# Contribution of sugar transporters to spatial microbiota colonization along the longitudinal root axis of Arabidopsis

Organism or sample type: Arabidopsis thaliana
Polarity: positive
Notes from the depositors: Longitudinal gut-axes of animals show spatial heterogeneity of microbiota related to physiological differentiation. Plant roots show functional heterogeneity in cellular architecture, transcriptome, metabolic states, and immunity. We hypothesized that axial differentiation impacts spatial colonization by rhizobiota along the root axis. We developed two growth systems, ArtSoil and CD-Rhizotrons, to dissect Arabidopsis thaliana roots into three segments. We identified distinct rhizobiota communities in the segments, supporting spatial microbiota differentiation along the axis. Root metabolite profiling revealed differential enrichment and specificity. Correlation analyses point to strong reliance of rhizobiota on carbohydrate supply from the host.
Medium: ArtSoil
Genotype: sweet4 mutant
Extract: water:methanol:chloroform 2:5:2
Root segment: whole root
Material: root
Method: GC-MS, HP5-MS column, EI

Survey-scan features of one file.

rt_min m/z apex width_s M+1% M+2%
17.83 210.9 1.2e3 2 - -
17.84 387.1 7.7e3 2 37 23
17.84 160.0 2.7e3 2 - -
17.84 331.1 1.6e3 3 - -
17.90 204.1 3.8e3 3 - -
17.91 157.0 4.3e3 2 - -
17.91 243.0 1.3e3 2 - -
17.91 225.0 1.3e3 2 - -
17.91 160.0 7.7e3 2 - -
17.91 315.1 7.6e3 2 35 25
17.91 89.0 2.6e3 3 - -
17.91 211.0 2.2e3 2 - -
17.91 230.0 2.0e3 2 - -
17.91 186.0 1.8e3 2 - -
17.91 341.0 1.5e3 3 - -
17.91 82.0 1.5e3 2 - -
17.91 247.1 9.4e3 2 25 14
17.91 129.0 8.4e3 2 - -
17.91 357.1 7.5e3 2 33 19
17.91 161.0 3.9e3 2 19 -
17.91 218.1 3.5e3 2 - -
17.91 101.0 3.3e3 3 - -
17.91 471.2 2.9e3 2 38 25
17.91 203.0 2.3e3 2 - -
17.91 231.1 1.9e3 2 - -
17.91 219.1 1.9e3 2 - -
17.91 143.0 1.6e3 3 - -
17.91 158.0 1.5e3 2 - -
17.91 305.1 1.4e3 2 - -
17.91 332.1 1.3e3 2 - -
17.91 163.0 1.3e3 2 - -
17.92 314.1 4.1e3 2 - -
17.92 331.1 3.3e3 2 - -
17.92 116.0 2.7e3 2 - -
17.92 189.0 2.1e3 3 - -
17.92 283.0 1.8e3 4 - -
17.92 407.1 1.4e3 2 44 -
17.92 376.1 1.3e3 2 42 23
17.95 355.0 1.9e3 13 - -
17.99 470.1 2.1e3 2 45 -
18.01 285.2 1.9e3 2 27 -
18.01 245.0 2.1e3 2 - -
18.01 267.0 1.5e3 4 - -
18.02 417.1 2.5e3 2 28 13
18.02 205.0 2.2e3 3 - -
18.02 305.1 1.3e3 2 - -
18.04 315.1 2.6e3 3 29 23
18.05 387.2 4.6e3 2 36 25
18.05 247.1 2.5e3 2 - -
18.05 357.1 1.9e3 2 31 16
18.05 299.0 6.1e3 3 28 21
18.17 375.1 1.9e3 1 - -
18.17 204.1 7.1e3 2 - -
18.17 292.1 3.3e3 1 33 13
18.17 305.1 1.8e3 2 - -
18.18 219.0 2.8e3 2 23 -
18.20 239.1 3.6e3 2 - -
18.23 295.1 1.8e3 2 - -
18.23 503.1 2.4e3 2 - -
18.23 222.0 1.9e3 2 - -
18.23 357.0 1.7e3 2 33 -
18.24 281.0 7.6e3 3 - -
18.24 221.1 6.7e3 2 - -
18.24 429.1 5.0e3 2 41 28
18.24 355.1 4.9e3 2 39 -
18.24 282.0 2.6e3 2 - -
18.24 341.0 2.2e3 2 - -
18.24 326.9 1.3e3 4 - -
18.24 421.2 3.2e3 2 39 20
18.24 169.0 1.7e3 3 - -
18.24 307.1 4.1e3 2 32 16
18.24 262.1 2.9e3 2 - -
18.24 206.1 2.3e3 2 - -
18.24 84.0 1.6e3 3 - -
18.24 189.0 1.5e3 4 - -
18.24 114.0 1.4e3 2 - -
18.24 263.1 1.2e3 2 - -
18.25 191.0 1.2e4 3 21 -
18.25 331.1 7.1e3 2 33 21
18.25 204.1 5.9e3 2 - -
18.25 205.1 5.5e3 3 - -
18.25 259.1 3.6e3 2 29 18
18.25 319.1 3.5e3 2 - -
18.25 305.1 2.6e3 3 - -
18.25 97.0 2.5e3 15 - -
18.25 320.1 1.3e3 2 - -
18.36 132.0 3.8e3 2 - -
18.36 369.3 3.0e3 2 35 12
18.36 145.0 2.1e3 2 - -
18.41 205.0 2.5e3 3 - -
18.41 307.1 2.0e3 2 - -
18.41 262.1 1.7e3 2 - -
18.46 307.0 1.4e3 2 - -
18.48 182.1 1.6e3 2 - -
18.52 197.0 2.4e3 2 25 -
18.52 233.0 1.3e3 2 - -
18.52 331.1 2.2e3 2 - -
18.52 270.0 1.3e3 2 - -
18.55 305.1 1.8e3 3 - -
18.55 343.1 1.8e3 2 38 -
18.55 345.1 1.4e3 2 - -
18.55 299.0 1.2e4 2 23 18
18.55 389.1 3.3e3 2 29 15
18.55 246.0 1.7e3 2 - -
18.55 255.0 1.6e3 2 - -
18.55 387.1 5.6e3 2 37 -
18.55 143.0 1.8e3 3 - -
18.55 219.0 1.5e3 9 - -
18.55 230.0 1.4e3 3 - -
18.55 182.0 1.3e3 1 - -
18.55 433.2 1.3e3 2 - -
18.56 243.0 1.5e3 8 - -
18.56 332.1 1.4e3 2 - -
18.60 245.1 1.3e3 2 - -
18.63 295.0 1.4e3 2 32 -
18.63 221.0 3.5e3 2 27 -
18.64 361.1 1.8e3 2 - -
18.64 204.1 6.1e3 2 - -
18.71 201.0 1.3e3 2 - -
18.77 430.2 2.9e3 2 37 27
18.77 360.1 2.6e3 2 - -
18.77 245.0 1.7e3 2 - -
18.77 361.1 1.7e3 2 40 -
18.77 520.2 1.5e3 2 51 -
18.78 205.1 2.7e3 3 - -
18.89 165.1 5.0e3 2 20 -
18.89 109.1 1.3e3 2 - -
18.95 206.1 1.3e3 3 - -
18.95 204.1 1.0e4 2 - -
18.95 361.2 4.4e3 2 40 20
19.00 206.1 3.4e3 2 - -
19.00 215.0 1.4e3 2 - -
19.00 407.2 1.4e3 2 - -
19.01 205.1 7.2e3 2 - -
19.01 289.0 1.5e3 2 29 -
19.03 155.0 1.9e3 2 - -
19.03 229.0 1.5e3 3 - -
19.04 117.0 7.6e3 5 - -
19.04 273.1 6.7e3 2 25 10
19.04 363.2 5.3e3 2 37 16
19.04 231.1 3.3e3 2 - -
19.04 157.0 3.3e3 2 - -
19.04 319.1 3.3e3 2 31 -
19.04 245.1 2.7e3 2 - -
19.04 257.0 1.9e3 2 - -
19.04 247.0 1.5e3 2 - -
19.04 118.0 1.5e3 6 - -
19.04 232.0 1.4e3 2 - -
19.04 383.3 3.8e3 2 37 12
19.04 183.0 1.9e3 2 - -
19.06 116.0 2.8e3 2 - -
19.06 161.0 1.6e3 2 - -
19.10 331.1 2.8e3 2 - -
19.10 229.0 2.1e3 2 - -
19.10 192.0 1.8e3 3 - -
19.10 220.0 1.3e3 2 - -
19.10 218.1 7.0e3 2 - -
19.10 289.1 3.9e3 1 30 25
19.10 84.0 3.8e3 2 - -
19.10 319.1 3.7e3 2 35 19
19.10 100.0 3.4e3 2 - -
19.10 219.1 3.0e3 2 - -
19.10 156.0 2.8e3 2 - -
19.10 110.0 2.2e3 2 - -
19.10 155.0 1.8e3 2 - -
19.10 305.1 1.7e3 2 - -
19.10 233.0 1.3e3 2 - -
19.10 103.0 9.3e3 3 14 -
19.10 169.0 8.1e3 2 - -
19.10 129.0 8.0e3 2 - -
19.10 271.1 7.0e3 2 28 17
19.10 243.1 5.8e3 2 - -
19.10 200.1 5.7e3 2 25 15
19.10 189.0 3.0e3 2 - -
19.10 143.0 2.2e3 2 - -
19.10 157.0 2.2e3 4 - -
19.10 82.0 2.1e3 2 - -
19.10 245.0 2.0e3 2 - -
19.10 170.0 1.9e3 1 - -
19.10 274.1 1.7e3 1 - -
19.10 230.0 1.4e3 2 - -
19.10 83.0 1.3e3 4 - -
19.10 203.0 1.3e3 4 - -
19.10 186.0 1.3e3 2 - -
19.11 244.0 1.7e3 2 - -
19.12 222.1 2.9e3 2 - -
19.12 267.0 1.9e3 3 - -
19.12 342.0 1.8e3 1 - -
19.12 369.1 1.4e3 2 38 -
19.12 281.0 1.1e4 3 30 22
19.12 221.1 9.6e3 2 - -
19.12 429.1 5.0e3 2 46 -
19.12 295.1 3.0e3 2 - -
19.12 503.1 2.4e3 2 - -
19.12 223.0 1.8e3 2 - -
19.12 415.0 1.4e3 2 45 27
19.12 504.1 1.3e3 2 - -
19.13 341.0 2.8e3 2 - -
19.13 431.0 1.5e3 2 41 -
19.13 265.0 1.3e3 3 - -
